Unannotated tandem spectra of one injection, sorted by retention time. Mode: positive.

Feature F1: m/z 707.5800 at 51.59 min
184.1060 100
185.0728 44
186.0637 47
187.0775 10
688.7903 19
689.8069 12

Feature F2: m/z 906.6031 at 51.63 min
268.2461 16
307.2619 25
330.3069 43
429.2805 100
507.5333 17
563.6749 18
609.8063 17
611.7625 20
629.8470 23
646.8264 59
656.6740 17
706.9559 39
751.7725 48
789.1195 21
828.8394 19
832.9434 22
850.7974 19
864.1146 22
873.0521 35
888.8140 70
890.0934 92
899.0704 31

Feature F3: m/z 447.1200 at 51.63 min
149.0228 12
149.0447 21
151.0409 8
167.0550 9
341.0194 5
342.0188 6
343.0152 42
359.0271 17
360.0288 19
361.0253 100
431.0841 12

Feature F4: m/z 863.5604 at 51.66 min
520.7686 8
521.7134 25
539.8019 7
579.5992 5
583.5691 4
603.7648 43
731.8612 5
732.8680 20
845.8279 100
846.9580 5

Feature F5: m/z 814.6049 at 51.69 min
184.2034 21
283.3512 8
627.7695 13
628.7609 18
629.7643 100
702.8182 9
756.0712 4
756.7433 13
796.8575 21

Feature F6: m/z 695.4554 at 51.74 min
163.1116 30
165.0903 12
184.0728 24
185.0773 10
186.1848 6
193.1585 38
219.1383 11
221.1536 29
307.1085 22
363.1714 100
419.2346 43
471.1930 8
509.2473 8
523.2608 18
527.2537 48
535.2969 6
565.3091 6
579.3229 9
583.3159 35
591.3585 29
639.3780 15
647.4243 24

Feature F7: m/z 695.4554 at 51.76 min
193.2164 8
221.2451 8
363.3826 5
419.3789 18
475.4296 37
533.5661 4
570.6650 11
583.6417 12
611.7468 11
621.7057 8
636.9626 5
637.8026 10
638.8120 9
639.6339 100
640.3110 5
647.6601 64
649.8757 4
659.8317 5
661.7363 5
676.8143 20
677.7587 50
678.6537 11

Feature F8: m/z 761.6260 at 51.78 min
172.8737 7
184.1469 82
185.0875 22
505.1556 8
519.6674 8
523.0610 8
547.5920 4
559.7737 7
561.0209 8
562.1881 8
575.8610 14
576.7748 100
577.6844 6
619.8877 11
620.7452 24
638.8420 6
685.6882 8
703.2280 19
703.8579 19
705.7000 12
743.7683 12
744.8802 17

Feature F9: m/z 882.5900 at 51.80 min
294.2649 31
308.3324 33
361.3489 19
512.7659 23
547.6658 24
585.6412 20
590.4386 21
603.8715 36
628.3875 20
630.0247 21
696.7170 32
699.7598 23
744.8517 37
770.8766 45
772.2751 21
785.8835 22
806.7650 29
819.5898 30
824.7443 36
848.8726 20
863.9688 39
864.9641 100

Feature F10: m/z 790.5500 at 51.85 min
184.0967 5
603.7570 14
604.7700 21
605.7183 100
606.4073 5

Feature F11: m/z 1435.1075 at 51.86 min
706.7260 97
707.7496 35
720.7485 14
721.7864 5
730.7452 100
731.7346 42
732.6940 4
744.7584 14
745.7812 5
889.9103 5
913.8148 6
914.8573 5
915.8545 5

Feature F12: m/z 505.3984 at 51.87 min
379.4034 4
445.4992 4
448.8421 9
459.6532 5
460.7169 7
475.5750 100
476.1863 5
486.5786 4
488.6779 8

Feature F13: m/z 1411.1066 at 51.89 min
704.8390 8
705.9343 8
706.7167 100
707.7134 9
708.7416 5
720.7231 13
889.8152 11
890.8445 10
891.8141 7

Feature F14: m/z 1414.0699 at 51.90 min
706.7826 88
707.7343 100
708.6945 22
720.7588 12
721.7479 15
889.8652 5
890.8350 8
1354.3386 5

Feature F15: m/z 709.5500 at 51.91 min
184.1898 100
185.1332 36
186.1298 15

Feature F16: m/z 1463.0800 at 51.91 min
706.7678 90
707.7723 29
720.7651 12
730.8020 4
731.7842 10
732.7897 6
756.7800 100
757.7932 41
770.7759 13
771.7756 6
889.8892 5
939.8534 5
1403.4426 4

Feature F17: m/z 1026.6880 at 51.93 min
522.7046 25
540.7126 100
702.6761 22
864.8063 44
1008.8647 5

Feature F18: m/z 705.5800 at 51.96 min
184.0730 100
185.0767 20
186.0777 10

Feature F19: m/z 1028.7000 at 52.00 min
505.9314 4
522.8444 21
523.6780 21
524.7556 18
540.7518 69
541.7149 100
542.7689 99
702.0796 5
702.9159 6
703.8542 23
704.8478 33
864.8180 9
865.9126 37
866.8690 90
915.9989 5
1011.0693 13

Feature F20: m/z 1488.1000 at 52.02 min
706.7089 79
707.6846 6
720.7894 10
730.7867 5
731.7317 5
756.8766 8
757.8473 10
782.1309 7
782.7719 100
796.7942 12
1429.4678 5

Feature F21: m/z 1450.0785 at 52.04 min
706.7416 96
707.7490 31
720.7810 15
721.7943 5
744.7681 100
745.7458 42
758.7806 14
759.7885 5
889.8756 6
927.8778 7
1391.3345 5
1392.4324 4

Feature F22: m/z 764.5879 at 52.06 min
578.7205 8
579.8146 8
580.7607 24
706.9734 10
707.7252 100

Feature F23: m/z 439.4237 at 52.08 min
98.1275 6
115.1319 100
153.1782 10
171.1757 60
171.8087 7
185.2152 61
200.2441 29
201.0969 5
383.4123 5
411.6588 6

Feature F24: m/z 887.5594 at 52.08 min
95.0870 11
114.9669 10
181.0682 12
184.0734 100
283.0192 18
287.2386 12
297.9686 12
341.3050 29
792.1792 12

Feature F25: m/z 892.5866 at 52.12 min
557.7880 21
599.7173 25
601.7847 31
603.9285 19
632.9185 35
681.6266 33
706.8021 36
707.7605 20
708.7310 19
724.8854 57
780.9402 30
793.9967 25
794.9913 24
833.7164 39
834.8923 35
849.2504 34
850.6926 29
858.0236 26
861.0135 33
874.1272 26
875.0225 100
876.0421 42

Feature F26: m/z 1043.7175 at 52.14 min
309.8280 6
580.6733 4
620.9304 4
704.9336 4
706.8000 6
729.1892 8
730.7831 100
731.8336 4
791.1108 5
857.2175 11
872.9163 5
882.1216 4
912.1006 5
932.1273 6
984.1946 6
999.9655 4
1003.9618 5
1026.2281 7
1027.2665 6

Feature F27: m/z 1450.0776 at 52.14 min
706.7195 89
720.8531 15
744.7863 100
758.7329 13
927.9647 6
1391.4614 5

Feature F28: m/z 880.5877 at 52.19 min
227.2220 17
228.1398 14
284.6978 19
601.6984 41
603.8442 26
611.8304 23
630.8821 19
632.0284 13
767.8785 17
768.8810 100
769.5443 14
782.9622 19
804.7943 29
820.3004 19
820.9421 18
822.1167 16
822.9910 30
824.8721 12
848.8549 21
863.0272 98
863.9321 18
865.8220 24

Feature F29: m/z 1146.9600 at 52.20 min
311.3776 22
361.3853 63
534.4369 17
706.8361 100
707.8324 35
740.8218 27
760.7640 31
793.1415 15
813.6628 14
868.0354 14
911.8394 15
975.4552 14
985.8180 16
989.2290 15
995.2279 15
1034.1549 35
1035.2401 95
1065.5343 36
1073.2052 15
1090.9587 42
1111.3717 22
1129.1820 16

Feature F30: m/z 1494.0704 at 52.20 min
158.1189 6
184.0730 100
185.0941 6
203.2354 6
209.0225 6
209.9065 7
323.7213 6
375.1789 8
424.9068 5
527.3702 6
594.1741 7
763.7174 6
778.6477 6
993.8986 7
1136.3650 6
1262.6418 11
1269.2992 7
1297.9465 11
1309.1382 6
1310.6891 8
1371.3038 8
1471.4178 7

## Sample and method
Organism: Homo sapiens
Mass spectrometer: LTQ Orbitrap Velos
Sample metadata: treatment: mock infection; method: lipidomics LC-MS/MS positive mode, HSS T3 column, LTQ Orbitrap Velos; time: 24 h; material: primary human airway epithelial cells
Title: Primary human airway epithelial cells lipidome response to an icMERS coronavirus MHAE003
